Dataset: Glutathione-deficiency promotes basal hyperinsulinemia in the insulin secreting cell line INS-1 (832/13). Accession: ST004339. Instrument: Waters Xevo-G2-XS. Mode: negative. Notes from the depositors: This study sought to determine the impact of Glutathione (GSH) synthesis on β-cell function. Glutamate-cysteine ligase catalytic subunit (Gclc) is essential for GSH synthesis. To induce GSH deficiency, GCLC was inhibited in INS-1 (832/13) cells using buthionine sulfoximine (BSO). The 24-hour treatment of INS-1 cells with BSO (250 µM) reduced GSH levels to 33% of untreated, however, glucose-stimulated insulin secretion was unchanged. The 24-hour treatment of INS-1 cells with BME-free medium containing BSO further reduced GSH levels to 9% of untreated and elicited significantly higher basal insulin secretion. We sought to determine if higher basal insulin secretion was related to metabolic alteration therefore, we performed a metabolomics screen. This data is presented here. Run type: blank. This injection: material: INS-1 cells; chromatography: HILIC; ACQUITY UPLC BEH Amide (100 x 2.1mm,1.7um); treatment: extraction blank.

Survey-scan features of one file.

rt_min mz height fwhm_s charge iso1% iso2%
3.41 201.071 1.0e5 1 1 9 -
3.41 287.143 6.1e4 1 - - -
3.41 225.172 7.8e4 2 - - -
3.42 329.090 3.7e5 2 1 12 4
3.42 329.094 3.5e5 3 1 13 4
3.42 198.954 1.1e5 3 - - -
3.43 258.922 1.8e5 3 - - -
3.45 443.255 1.3e5 3 1 19 30
3.45 407.279 7.5e4 3 1 22 -
3.47 249.054 6.4e4 3 1 9 -
3.47 219.045 3.8e4 3 1 9 -
3.50 222.076 6.9e5 3 1 8 1
3.50 180.066 3.7e4 4 1 10 -
3.52 164.071 6.3e4 3 1 9 -
3.53 407.278 3.8e4 4 - - -
3.53 208.061 5.1e4 4 1 10 4
3.54 252.156 7.6e5 3 - - -
3.54 251.152 3.8e5 3 - - -
3.54 250.148 7.5e4 4 - - -
3.54 207.161 3.9e4 3 - - -
3.54 597.182 7.3e4 6 1 25 42
3.57 155.911 4.1e4 8 - - -
3.57 190.037 7.9e5 20 1 7 -
3.60 187.043 1.8e5 2 1 6 4
3.61 212.075 6.1e5 57 1 9 -
3.67 267.067 1.4e5 5 1 8 -
3.76 245.060 9.8e4 3 1 9 4
3.94 526.165 4.2e4 2 1 26 8
3.98 164.306 7.2e4 5 - - -
3.99 164.072 2.9e6 5 1 13 1
3.99 147.043 4.1e5 4 1 7 1
4.01 464.302 5.7e4 4 1 26 4
4.02 203.082 1.2e6 3 1 10 1
4.02 116.049 5.0e4 3 1 7 -
4.03 367.106 1.0e5 4 1 11 3
4.08 130.088 2.6e6 6 1 10 -
4.08 313.098 6.5e4 4 1 14 5
4.09 130.350 6.8e4 4 - - -
4.09 283.163 5.5e4 3 1 12 -
4.09 215.033 4.3e4 7 1 6 -
4.09 136.107 4.2e4 4 - - -
4.11 251.071 5.6e4 3 - - -
4.26 283.163 5.3e4 3 1 12 -
4.26 130.088 2.6e6 7 1 10 -
4.26 130.350 6.5e4 4 - - -
4.30 218.103 9.7e5 2 1 7 1
4.32 299.138 9.6e5 2 1 10 5
4.33 387.153 1.3e5 2 1 15 8
4.33 214.049 1.1e5 2 1 6 7
4.33 228.063 3.2e5 3 1 7 6
4.34 424.017 7.9e4 3 1 9 18
4.34 521.996 6.4e4 3 1 14 26
4.36 882.767 7.6e4 3 1 14 69
4.36 980.747 4.8e4 3 1 17 78
4.36 784.791 4.7e4 3 1 13 62
4.36 686.812 4.5e4 4 1 12 54
4.37 352.946 2.0e6 3 1 6 17
4.37 156.991 1.5e6 4 1 3 5
4.37 450.922 1.2e6 3 1 7 23
4.37 338.928 5.9e5 3 1 5 19
4.37 254.967 5.4e5 3 1 5 12
4.37 646.877 4.7e5 2 1 9 41
4.37 548.898 4.4e5 2 1 8 31
4.37 436.906 4.3e5 3 1 6 23
4.37 632.860 2.7e5 2 1 9 41
4.37 142.975 2.1e5 4 1 2 6
4.37 534.884 2.0e5 3 1 7 30
4.37 744.854 1.8e5 2 1 12 49
4.37 240.952 1.2e5 3 1 4 10
4.37 730.839 1.2e5 2 1 12 48
4.37 324.914 7.6e4 3 1 5 18
4.37 842.832 7.2e4 2 1 16 62
4.37 422.892 6.2e4 3 1 7 25
4.37 618.845 5.9e4 3 1 10 43
4.37 828.817 5.8e4 2 1 14 62
4.37 451.135 5.0e4 2 - - -
4.37 966.732 3.9e4 3 1 17 73
4.37 353.288 3.8e4 2 - - -
4.37 868.752 5.6e4 4 1 15 -
4.37 422.888 5.1e4 4 1 9 30
4.39 441.975 7.4e4 3 1 10 23
4.39 539.953 5.8e4 3 1 12 34
4.40 246.020 3.1e5 3 1 6 9
4.41 148.043 5.1e5 3 1 4 3
4.42 335.052 7.3e5 3 1 9 12
4.42 317.093 2.5e5 2 1 10 -
4.42 232.004 8.9e4 3 - - -
4.49 201.025 3.8e4 17 - - -
4.60 369.115 4.5e4 3 1 11 -
4.61 367.106 1.7e6 3 1 11 -
4.61 366.111 3.4e5 3 - - -
4.61 215.033 2.2e5 3 1 5 24
4.62 164.071 5.2e4 3 1 10 -
4.63 307.085 9.4e4 4 1 9 -
4.63 401.075 5.8e4 2 1 15 6
4.63 277.073 4.1e4 3 - - -
4.63 383.067 6.9e5 2 1 13 4
4.63 328.107 3.8e4 2 1 11 6
4.64 323.045 8.9e4 2 1 13 5
4.64 293.033 5.8e4 2 1 13 4
4.65 156.990 4.9e4 2 1 4 6
4.66 271.107 6.5e5 2 1 8 5
4.66 214.049 1.1e5 2 - - -
4.66 255.133 4.7e4 2 1 11 -
4.66 200.033 4.1e4 2 - - -
4.66 296.136 4.4e4 3 1 11 3
4.67 116.071 1.6e6 3 1 4 -
4.67 335.102 3.1e5 2 1 11 -
4.67 365.055 6.6e4 2 - - -
4.68 218.022 1.3e5 3 - - -
4.68 278.045 1.1e5 3 1 10 7
4.68 399.097 1.9e6 2 1 15 6
4.68 437.051 2.8e5 2 1 13 12
4.68 179.054 1.6e5 4 - - -
4.68 399.297 9.2e4 2 1 16 -
4.69 180.066 2.6e6 4 1 11 1
4.69 360.129 5.6e5 3 1 11 2
4.69 163.039 8.9e4 3 - - -
4.69 180.312 7.4e4 3 - - -
4.70 421.079 4.2e4 3 1 16 9
4.75 367.106 2.0e6 8 - - -
4.75 367.456 4.3e4 6 - - -
4.75 215.033 1.0e5 5 - - -
4.76 366.110 4.7e5 7 - - -
4.76 368.108 2.2e5 7 1 17 2
4.77 259.119 5.2e5 3 1 11 1
4.77 186.092 1.0e5 2 1 11 -
4.77 144.082 7.5e4 2 1 9 -
4.77 529.179 7.0e4 2 1 22 6
4.77 326.454 5.0e4 2 1 9 -
4.77 691.214 3.9e4 2 1 26 15
4.77 326.126 2.2e6 2 1 14 2
4.77 282.134 8.1e5 2 1 11 1
4.77 206.081 6.7e5 2 1 10 1
4.77 675.238 1.1e5 2 1 29 7
4.79 307.085 8.2e4 7 - - -
4.79 477.145 1.3e5 2 1 23 5
4.80 308.097 8.1e4 3 1 11 4
4.80 365.134 5.1e4 3 - - -
4.81 128.036 2.3e6 3 1 6 1
4.81 295.034 5.8e4 3 1 10 -
4.81 128.296 4.7e4 3 - - -
4.81 279.060 8.1e5 3 1 9 1
4.85 388.117 1.9e5 1 1 11 -
4.85 322.067 7.9e4 1 - - -
4.86 513.147 1.9e5 5 1 14 13
4.86 735.258 4.4e4 4 1 38 32
4.86 564.224 7.1e4 2 1 22 8
4.86 603.234 4.4e4 2 1 22 10
4.87 530.240 7.9e4 2 1 18 -
4.88 237.254 5.9e6 3 - - -
4.88 239.090 3.6e6 2 - - -
4.89 475.192 7.5e5 4 1 15 8
4.89 237.078 3.8e6 3 - - -
4.89 242.624 3.8e4 3 - - -
4.90 238.100 5.4e6 2 - - -
4.90 237.447 1.7e6 4 - - -
4.90 240.092 8.3e5 3 1 29 -
4.90 239.236 7.1e5 4 - - -
4.90 240.231 2.0e5 3 - - -
4.90 241.888 1.4e5 2 - - -
4.90 240.863 9.7e4 3 - - -
4.90 239.378 9.5e4 1 - - -
4.90 242.005 5.9e4 2 - - -
4.90 207.079 5.6e4 4 1 8 5
4.90 193.065 4.7e4 4 1 8 4
4.90 235.077 4.2e4 3 - - -
4.90 238.246 1.3e6 3 - - -
4.91 242.777 3.9e4 4 - - -
4.93 530.239 1.6e5 2 1 16 -
4.94 497.176 5.1e6 2 1 46 32
4.94 497.397 8.2e5 1 1 17 1
4.94 757.254 7.0e5 1 1 22 13
4.94 1017.340 5.5e5 1 1 31 20
4.94 497.685 2.2e5 1 - - -
4.94 498.503 2.0e5 1 - - -
4.94 498.791 1.4e5 1 - - -
4.94 579.176 3.6e5 2 1 15 8
4.94 552.222 1.8e5 1 1 17 6
4.94 839.259 1.6e5 1 1 26 15
4.94 259.073 9.7e4 1 - - -
4.95 661.181 3.3e5 1 1 17 8
4.95 743.183 1.9e5 2 - - -
4.95 921.261 5.8e4 1 1 29 18
4.95 307.078 4.9e4 1 1 7 -
4.95 319.095 3.2e6 2 1 13 5
4.95 483.099 1.0e6 2 1 10 3
4.95 401.096 6.8e5 2 1 9 4
4.95 319.419 6.9e4 2 - - -
4.96 565.105 8.2e5 2 1 11 4
4.96 647.109 5.0e5 2 1 14 6
4.96 917.078 4.0e4 2 1 24 -
4.96 729.112 3.2e5 2 1 17 7
4.96 374.143 4.8e4 3 1 15 -
4.97 811.115 2.5e5 3 1 19 8
4.97 893.120 1.7e5 3 1 22 10
4.97 642.986 6.2e4 3 1 14 5
4.97 127.001 1.8e5 10 1 3 -
4.97 724.986 1.1e5 8 1 14 6
4.97 975.123 7.9e4 3 1 27 11
4.97 642.980 6.7e4 7 1 13 4
4.97 956.980 4.0e4 9 1 23 -
4.97 874.976 3.8e4 8 1 18 9
4.98 141.136 8.4e4 7 - - -
4.98 1057.127 4.6e4 3 1 29 12
4.98 970.994 1.7e5 20 1 18 7
4.98 888.994 1.5e5 12 1 19 6
4.99 209.004 1.8e5 22 - - -
4.99 358.995 9.7e4 14 - - -
4.99 276.991 6.7e4 13 1 6 -
4.99 1038.985 3.8e4 12 1 22 -
5.01 1053.001 1.5e5 19 1 21 -
5.01 1135.003 1.3e5 19 1 25 9
5.01 224.021 6.9e4 20 - - -
5.03 455.014 1.4e6 19 1 7 -
5.03 373.011 1.3e6 20 1 7 1
5.03 291.007 8.4e5 20 1 5 1
5.03 687.009 3.8e5 17 1 12 3
5.03 605.003 3.1e5 17 1 11 3
5.03 522.999 2.3e5 16 1 8 2
5.03 769.012 2.0e5 17 1 15 4
5.03 440.998 1.3e5 15 1 9 2
5.03 537.250 8.3e4 17 - - -
5.03 672.993 4.3e4 12 1 14 -
5.03 455.228 4.3e4 9 - - -
5.03 223.020 1.4e6 20 - - -
5.03 388.226 4.6e4 18 - - -
5.06 619.021 2.4e6 17 1 10 -
5.06 537.017 2.0e6 18 1 8 -
5.06 851.016 1.6e5 16 1 17 5
5.06 619.273 9.5e4 17 - - -
5.10 388.028 6.0e5 18 1 17 -
5.10 306.027 3.3e5 19 1 17 -
5.10 305.200 2.6e5 19 - - -
5.11 469.528 8.7e4 17 - - -
5.12 621.024 5.6e4 18 - - -
5.13 701.024 2.8e6 17 1 12 3
5.13 783.028 1.5e6 16 1 14 4
5.13 865.032 1.1e6 15 1 14 4
5.13 947.036 8.5e5 15 - - -
5.13 1029.041 6.1e5 15 1 21 -
5.13 933.019 1.5e5 16 1 19 6
5.13 1015.024 1.1e5 16 1 21 7
5.13 701.290 1.1e5 16 - - -
5.13 1112.045 1.0e5 15 - - -
5.13 1194.048 8.7e4 15 - - -
5.13 1179.031 6.7e4 16 1 27 10
5.13 949.041 4.7e4 15 - - -
5.15 1097.027 8.4e4 16 1 26 -
5.16 633.039 1.1e7 16 - - -
5.16 305.024 5.4e6 19 - - -
5.16 470.034 7.4e5 17 - - -
5.16 387.387 1.8e5 18 - - -
5.17 1150.022 7.9e4 18 - - -
5.18 1193.045 3.2e5 15 - - -
5.18 948.039 1.5e5 15 - - -
5.18 387.027 7.9e6 19 - - -
5.18 633.288 6.5e5 15 - - -
5.18 633.499 2.1e5 16 - - -
5.18 551.463 1.9e5 17 - - -
5.18 305.340 1.2e5 19 - - -
5.21 1043.053 2.4e6 13 1 19 5
5.21 634.040 1.7e6 15 1 19 2
5.21 1125.057 1.6e6 12 1 21 6
5.21 1111.042 4.3e5 15 - - -
5.21 879.345 1.9e5 13 - - -
5.21 471.033 1.2e5 18 - - -
5.21 716.803 6.3e4 12 - - -
5.21 879.589 4.5e4 10 - - -
5.21 1125.400 4.2e4 9 - - -
5.22 715.043 1.0e7 16 1 16 4
5.22 551.034 9.7e6 17 1 12 2
5.22 469.031 7.9e6 18 - - -
5.22 797.042 7.2e6 15 1 15 3
5.22 879.048 4.4e6 14 1 16 4
5.22 961.052 3.4e6 13 1 19 5
5.22 715.311 5.7e5 15 - - -
5.22 551.270 5.3e5 17 1 3 -
5.22 469.248 4.1e5 18 1 2 -
5.22 1149.020 3.5e5 17 - - -
5.22 797.329 2.9e5 14 - - -
5.22 715.534 1.9e5 15 - - -
5.22 469.426 1.7e5 18 - - -
5.22 633.159 1.5e5 16 - - -
5.22 633.617 1.5e5 15 1 24 -
5.22 961.363 1.5e5 12 - - -
5.22 551.573 1.3e5 15 1 48 -
5.22 715.656 1.3e5 14 1 34 -
5.22 797.561 9.3e4 12 - - -
5.22 1043.382 8.0e4 10 - - -
5.25 985.011 5.1e5 19 1 17 5
5.25 1067.015 4.5e5 18 1 20 6
5.26 903.008 4.9e5 19 1 16 5
5.26 223.170 5.3e4 20 - - -
5.26 821.006 4.2e5 20 1 15 4
5.27 141.016 2.1e6 23 1 3 -
5.27 739.000 3.9e5 4 1 12 4
5.27 656.996 2.7e5 4 1 10 4
5.27 806.987 1.5e5 4 1 14 4
5.27 1172.978 5.1e4 3 1 26 10
5.27 574.994 1.5e5 4 1 11 9
5.27 724.985 1.3e5 4 1 13 4
5.27 1090.978 6.1e4 3 1 24 10
5.27 427.016 5.6e4 5 1 10 -
5.27 509.018 5.3e4 5 1 11 -
5.27 1008.974 4.4e4 3 1 21 15
5.28 642.980 8.2e4 4 1 11 4
5.28 492.989 4.2e4 6 1 12 -
5.28 410.985 4.7e4 6 1 9 -
5.29 345.016 5.2e4 6 - - -
5.31 360.126 4.9e4 3 1 13 -
5.32 319.094 3.9e4 4 1 10 6
5.33 281.106 2.7e5 3 1 11 3
5.37 424.121 6.3e4 3 1 17 3
5.37 342.117 9.0e4 3 1 13 2
5.41 237.090 2.4e5 7 1 8 4
5.49 200.053 9.7e4 3 - - -
5.50 259.090 4.0e5 3 1 7 1
5.50 118.049 2.4e5 3 1 4 1
5.58 281.106 4.1e5 5 1 11 3
5.58 251.097 1.9e5 5 - - -
5.58 172.035 1.2e5 3 2 11 -
5.58 562.164 8.7e4 3 1 20 10
5.59 367.059 1.3e5 3 1 10 8
5.59 345.078 6.6e4 3 1 10 8
5.67 216.097 5.7e5 2 - - -
5.67 217.103 4.8e4 2 - - -
5.67 301.075 4.0e4 3 1 8 -
5.71 195.088 5.8e4 4 1 9 -
5.76 404.103 5.9e4 3 1 12 3
5.76 341.110 6.2e4 3 1 13 3
5.78 193.063 9.4e4 3 1 7 -
5.78 253.087 9.3e4 1 1 9 -
5.78 209.059 4.0e4 2 1 11 6
5.81 230.037 7.8e4 13 - - -
5.83 313.113 2.8e6 7 1 11 1
5.84 227.066 4.5e4 4 1 8 -
5.84 265.083 3.8e5 2 1 9 1
5.84 481.164 6.7e4 4 1 16 -
5.84 145.285 6.6e4 2 - - -
5.84 313.437 6.3e4 6 - - -
5.84 405.141 3.8e4 10 1 15 -
5.85 145.062 2.8e6 5 1 8 1
5.85 127.051 1.1e6 3 - - -
5.85 128.035 2.6e5 3 1 4 -
5.85 109.039 1.1e5 3 1 5 1
5.89 272.086 4.3e4 7 1 10 2
5.93 154.060 3.5e5 8 - - -
5.94 322.112 3.5e5 5 1 10 1
5.97 331.113 3.9e4 6 1 15 3
5.99 334.113 5.0e4 3 1 12 2
5.99 122.070 6.5e4 3 1 6 -
6.03 448.155 1.1e5 2 1 15 3
6.03 457.154 6.6e4 2 1 16 3
6.05 280.105 1.9e6 4 1 10 1
6.05 160.059 7.8e5 4 1 4 1
6.05 236.076 8.0e4 4 - - -
6.05 362.106 4.5e4 4 1 14 -
6.05 583.441 4.3e4 3 1 2 -
6.05 886.293 3.8e4 3 1 30 10
6.05 583.199 1.1e6 3 1 15 3
6.05 463.153 3.2e5 4 1 13 2
6.05 280.406 3.9e4 4 - - -
6.06 343.110 1.3e5 4 1 10 -
6.10 365.081 4.8e4 8 - - -
6.15 154.060 1.0e5 9 1 6 -
6.16 179.054 1.8e5 3 1 6 1
6.17 367.107 4.2e4 3 1 13 3
6.17 378.152 4.3e5 2 1 12 2
6.29 589.234 4.6e4 3 - - -
6.30 590.240 1.2e5 3 - - -
6.30 237.090 1.1e5 19 - - -
6.30 508.218 4.1e4 3 1 9 3
6.30 416.144 2.2e5 3 1 2 2
6.30 389.126 1.5e5 3 - - -
6.30 591.247 1.4e5 3 1 11 5
6.30 499.215 1.1e5 3 - - -
6.30 415.142 1.1e5 3 - - -
6.30 388.122 7.0e4 3 - - -
6.30 498.213 5.6e4 3 - - -
6.31 353.150 1.9e5 3 1 2 2
6.31 412.166 1.8e5 3 - - -
6.31 352.146 1.0e5 3 - - -
6.31 399.154 6.5e4 3 - - -
6.31 413.171 3.5e5 3 - - -
6.31 411.164 3.9e4 3 - - -
6.32 500.203 4.6e4 2 1 9 -
6.32 266.087 4.2e5 3 1 8 2
6.32 146.045 2.4e5 3 1 4 1
6.33 555.166 4.0e4 2 1 19 5
6.36 288.091 4.8e4 2 - - -
6.37 151.061 4.8e4 2 - - -
6.39 307.435 7.8e4 3 1 11 -
6.40 307.116 3.2e6 3 1 14 2
6.40 187.071 1.4e6 3 1 6 1
6.40 637.220 2.5e5 3 1 18 4
6.40 180.085 1.8e5 3 1 6 1
6.40 145.061 1.6e5 2 - - -
6.40 217.082 1.5e5 2 1 7 -
6.40 545.213 1.3e5 3 1 18 -
